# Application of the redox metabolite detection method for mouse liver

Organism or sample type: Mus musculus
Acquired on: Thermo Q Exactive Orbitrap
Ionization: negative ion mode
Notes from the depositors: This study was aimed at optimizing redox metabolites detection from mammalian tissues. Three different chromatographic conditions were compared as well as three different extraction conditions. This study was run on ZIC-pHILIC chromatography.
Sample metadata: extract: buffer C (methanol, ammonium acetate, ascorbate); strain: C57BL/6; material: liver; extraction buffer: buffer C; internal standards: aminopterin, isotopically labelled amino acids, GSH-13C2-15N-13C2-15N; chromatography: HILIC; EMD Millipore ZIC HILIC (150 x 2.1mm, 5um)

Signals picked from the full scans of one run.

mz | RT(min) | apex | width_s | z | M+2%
227.071 | 17.07 | 2.3e4 | 8 | - | -
74.025 | 17.12 | 2.2e4 | 45 | - | -
394.966 | 17.17 | 4.7e4 | 3 | - | -
286.060 | 17.17 | 4.6e4 | 9 | - | -
232.937 | 17.22 | 2.3e4 | 5 | - | -
149.010 | 17.24 | 2.5e4 | 86 | - | -
93.019 | 17.27 | 3.3e4 | 24 | - | -
123.020 | 17.27 | 2.2e4 | 9 | - | -
286.060 | 17.29 | 2.9e4 | 4 | - | -
133.014 | 17.29 | 3.0e4 | 5 | - | -
94.030 | 17.29 | 2.3e4 | 48 | - | -
96.977 | 17.34 | 6.2e4 | 8 | - | -
332.897 | 17.34 | 3.1e4 | 9 | - | -
286.060 | 17.39 | 3.6e4 | 6 | - | -
96.970 | 17.42 | 8.4e4 | 107 | - | -
406.903 | 17.42 | 6.7e4 | 186 | - | -
244.906 | 17.42 | 5.0e4 | 11 | - | -
394.966 | 17.42 | 4.8e4 | 5 | - | -
177.029 | 17.42 | 3.0e4 | 8 | - | -
174.955 | 17.42 | 2.3e4 | 45 | - | -
157.051 | 17.49 | 2.4e4 | 27 | - | -
346.056 | 17.52 | 2.2e4 | 8 | - | -
286.060 | 17.54 | 4.0e4 | 9 | - | -
313.931 | 17.54 | 3.0e4 | 17 | - | -
179.056 | 17.54 | 2.3e4 | 27 | - | -
312.902 | 17.54 | 2.2e4 | 7 | - | -
394.966 | 17.57 | 5.4e4 | 6 | - | -
328.925 | 17.59 | 1.5e5 | 226 | - | -
128.035 | 17.59 | 1.3e5 | 74 | - | -
254.015 | 17.59 | 2.8e4 | 24 | - | -
93.019 | 17.59 | 2.3e4 | 6 | - | -
126.020 | 17.62 | 2.6e4 | 71 | - | -
312.172 | 17.62 | 2.4e4 | 5 | - | -
156.908 | 17.64 | 8.1e4 | 44 | - | -
286.060 | 17.69 | 3.7e4 | 5 | - | -
93.019 | 17.69 | 2.9e4 | 8 | - | -
177.029 | 17.69 | 2.5e4 | 11 | - | -
294.135 | 17.72 | 2.9e4 | 15 | - | -
157.909 | 17.72 | 2.3e4 | 17 | - | -
145.123 | 17.72 | 2.3e4 | 87 | - | -
160.910 | 17.74 | 2.8e4 | 39 | - | -
158.909 | 17.74 | 2.6e4 | 26 | - | -
93.019 | 17.77 | 2.5e4 | 9 | - | -
130.051 | 17.77 | 2.3e4 | 38 | - | -
107.050 | 17.82 | 2.6e4 | 74 | - | -
192.920 | 17.82 | 2.2e4 | 21 | - | -
362.855 | 17.85 | 2.7e4 | 3 | - | -
235.954 | 17.85 | 2.4e4 | 14 | - | -
221.182 | 17.87 | 2.3e4 | 17 | - | -
149.010 | 17.87 | 2.2e4 | 23 | - | -
166.066 | 17.87 | 2.2e4 | 12 | - | -
407.903 | 17.92 | 2.3e4 | 18 | - | -
288.895 | 17.92 | 2.3e4 | 30 | - | -
314.886 | 17.95 | 7.4e4 | 190 | - | -
168.961 | 17.95 | 3.7e4 | 142 | - | -
211.134 | 17.95 | 2.6e4 | 23 | - | -
93.019 | 17.95 | 2.5e4 | 9 | - | -
250.948 | 17.97 | 1.9e5 | 214 | - | -
117.019 | 17.97 | 1.4e5 | 68 | - | -
208.954 | 17.97 | 2.4e4 | 27 | - | -
124.007 | 18.00 | 2.7e4 | 12 | - | -
151.077 | 18.00 | 2.3e4 | 36 | - | -
166.023 | 18.02 | 2.3e4 | 41 | - | -
228.205 | 18.07 | 2.3e4 | 3 | - | -
172.970 | 18.10 | 1.3e5 | 199 | - | -
294.179 | 18.12 | 2.6e4 | 15 | - | -
354.879 | 18.15 | 5.5e4 | 86 | - | -
141.056 | 18.17 | 2.4e4 | 17 | - | -
148.962 | 18.20 | 2.7e4 | 21 | - | -
251.947 | 18.22 | 2.5e4 | 27 | - | -
336.868 | 18.25 | 3.5e4 | 36 | - | -
392.864 | 18.25 | 2.3e4 | 4 | - | -
272.883 | 18.27 | 7.1e4 | 15 | - | -
174.955 | 18.27 | 2.9e4 | 14 | - | -
232.937 | 18.27 | 2.7e4 | 14 | - | -
196.903 | 18.27 | 2.3e4 | 9 | - | -
101.024 | 18.32 | 1.3e5 | 56 | - | -
93.019 | 18.32 | 2.9e4 | 8 | - | -
254.919 | 18.35 | 1.4e5 | 190 | - | -
86.000 | 18.37 | 1.3e5 | 6 | - | -
116.960 | 18.37 | 8.8e4 | 6 | - | -
145.014 | 18.37 | 4.5e4 | 15 | - | -
239.140 | 18.37 | 4.1e4 | 26 | - | -
286.060 | 18.37 | 3.4e4 | 6 | - | -
137.967 | 18.37 | 2.4e4 | 11 | - | -
187.061 | 18.37 | 2.3e4 | 12 | - | -
298.047 | 18.40 | 2.5e4 | 6 | - | -
154.960 | 18.42 | 1.1e5 | 192 | - | -
195.906 | 18.42 | 8.2e4 | 41 | - | -
176.942 | 18.42 | 3.3e4 | 158 | - | -
192.911 | 18.42 | 3.1e4 | 20 | - | -
168.013 | 18.42 | 2.6e4 | 53 | - | -
114.934 | 18.42 | 2.4e4 | 38 | - | -
306.898 | 18.52 | 2.4e4 | 9 | - | -
254.015 | 18.57 | 2.2e4 | 3 | - | -
394.965 | 18.59 | 1.2e5 | 3 | - | -
100.986 | 18.62 | 2.0e5 | 9 | - | -
224.083 | 18.62 | 3.6e4 | 3 | - | -
97.030 | 18.65 | 2.3e4 | 18 | - | -
288.887 | 18.68 | 3.8e4 | 3 | - | -
199.098 | 18.68 | 2.4e4 | 33 | - | -
194.952 | 18.70 | 9.0e4 | 149 | - | -
93.019 | 18.73 | 2.5e4 | 14 | - | -
299.888 | 18.75 | 2.5e4 | 6 | - | -
262.908 | 18.80 | 1.2e5 | 305 | - | -
394.966 | 18.83 | 1.1e5 | 5 | - | -
117.929 | 18.83 | 5.1e4 | 91 | - | -
124.007 | 18.83 | 3.0e4 | 6 | - | -
166.023 | 18.85 | 2.2e4 | 15 | - | -
173.958 | 18.90 | 2.4e4 | 50 | - | -
153.092 | 18.90 | 2.4e4 | 38 | - | -
111.009 | 18.95 | 7.2e4 | 243 | - | -
96.977 | 18.95 | 5.2e4 | 9 | - | -
232.925 | 18.95 | 4.5e4 | 10 | - | -
276.901 | 18.95 | 3.5e4 | 15 | - | -
331.000 | 18.95 | 2.2e4 | 18 | - | -
224.916 | 18.98 | 2.9e4 | 11 | - | -
154.972 | 18.98 | 2.3e4 | 18 | - | -
306.898 | 19.00 | 2.7e4 | 6 | - | -
482.825 | 19.00 | 2.3e4 | 11 | - | -
294.912 | 19.03 | 6.4e4 | 60 | - | -
376.861 | 19.03 | 4.9e4 | 94 | - | -
166.041 | 19.03 | 2.2e4 | 33 | - | -
394.966 | 19.05 | 9.0e4 | 3 | - | -
196.936 | 19.05 | 2.2e4 | 36 | - | -
182.010 | 19.08 | 2.4e4 | 44 | - | -
130.051 | 19.10 | 2.3e4 | 94 | - | -
223.077 | 19.10 | 2.2e4 | 5 | - | -
146.966 | 19.15 | 8.1e4 | 66 | - | -
96.977 | 19.15 | 5.0e4 | 8 | - | -
316.894 | 19.15 | 4.5e4 | 67 | - | -
127.040 | 19.15 | 2.5e4 | 20 | - | -
328.879 | 19.18 | 1.0e5 | 50 | - | -
234.945 | 19.18 | 5.9e4 | 44 | - | -
382.866 | 19.18 | 3.8e4 | 20 | - | -
124.007 | 19.18 | 2.9e4 | 21 | - | -
241.145 | 19.18 | 2.6e4 | 7 | - | -
352.895 | 19.18 | 2.5e4 | 24 | - | -
422.858 | 19.20 | 2.3e4 | 5 | - | -
310.878 | 19.23 | 4.0e4 | 24 | - | -
522.805 | 19.23 | 2.5e4 | 8 | - | -
266.929 | 19.25 | 7.8e4 | 39 | - | -
394.851 | 19.25 | 6.7e4 | 30 | - | -
300.917 | 19.25 | 3.3e4 | 26 | - | -
340.909 | 19.25 | 2.6e4 | 20 | - | -
200.958 | 19.28 | 5.6e4 | 78 | - | -
500.815 | 19.28 | 4.8e4 | 20 | - | -
350.871 | 19.28 | 3.7e4 | 23 | - | -
355.879 | 19.28 | 3.6e4 | 6 | - | -
406.882 | 19.28 | 2.8e4 | 12 | - | -
514.824 | 19.28 | 2.6e4 | 10 | - | -
291.895 | 19.30 | 9.6e4 | 9 | - | -
434.843 | 19.30 | 7.6e4 | 18 | - | -
303.903 | 19.30 | 2.7e4 | 18 | - | -
145.014 | 19.30 | 2.6e4 | 26 | - | -
346.915 | 19.30 | 2.4e4 | 15 | - | -
338.885 | 19.30 | 2.3e4 | 12 | - | -
418.866 | 19.30 | 2.2e4 | 24 | - | -
306.922 | 19.33 | 7.3e4 | 33 | - | -
450.842 | 19.33 | 6.8e4 | 18 | - | -
372.894 | 19.33 | 6.4e4 | 23 | - | -
606.780 | 19.33 | 3.3e4 | 11 | - | -
391.867 | 19.33 | 2.6e4 | 9 | - | -
412.886 | 19.35 | 4.1e4 | 32 | - | -
397.860 | 19.35 | 9.8e4 | 22 | - | -
389.871 | 19.35 | 2.4e4 | 14 | - | -
924.677 | 19.35 | 2.3e4 | 9 | - | -
384.876 | 19.37 | 3.0e4 | 15 | - | -
344.878 | 19.38 | 1.2e5 | 19 | - | -
629.787 | 19.38 | 4.5e4 | 27 | - | -
409.868 | 19.38 | 4.1e4 | 16 | - | -
548.816 | 19.38 | 3.0e4 | 3 | - | -
183.103 | 19.38 | 2.9e4 | 8 | - | -
168.013 | 19.38 | 2.4e4 | 23 | - | -
112.999 | 19.38 | 2.2e4 | 8 | - | -
311.891 | 19.40 | 8.0e4 | 26 | - | -
417.856 | 19.40 | 7.2e4 | 36 | - | -
523.820 | 19.40 | 6.1e4 | 17 | - | -
503.824 | 19.40 | 5.3e4 | 11 | - | -
350.893 | 19.40 | 3.0e4 | 9 | - | -
518.850 | 19.40 | 2.8e4 | 17 | - | -
403.875 | 19.40 | 2.8e4 | 8 | - | -
495.835 | 19.40 | 2.6e4 | 17 | - | -
438.866 | 19.40 | 2.6e4 | 31 | - | -
96.009 | 19.40 | 2.5e4 | 62 | - | -
584.823 | 19.40 | 2.4e4 | 18 | - | -
356.885 | 19.43 | 3.4e4 | 31 | - | -
336.889 | 19.43 | 3.0e4 | 12 | - | -
462.849 | 19.43 | 2.9e4 | 14 | - | -
456.835 | 19.43 | 2.4e4 | 16 | - | -
336.900 | 19.45 | 2.6e4 | 37 | - | -
144.975 | 19.45 | 1.6e5 | 12 | - | -
364.874 | 19.45 | 1.2e5 | 18 | - | -
456.857 | 19.45 | 3.0e4 | 15 | - | -
230.936 | 19.45 | 2.8e4 | 32 | - | -
548.816 | 19.45 | 2.5e4 | 6 | - | -
123.009 | 19.45 | 2.5e4 | 14 | - | -
96.978 | 19.48 | 5.4e4 | 78 | - | -
478.858 | 19.48 | 4.7e4 | 39 | - | -
335.900 | 19.48 | 4.5e4 | 39 | - | -
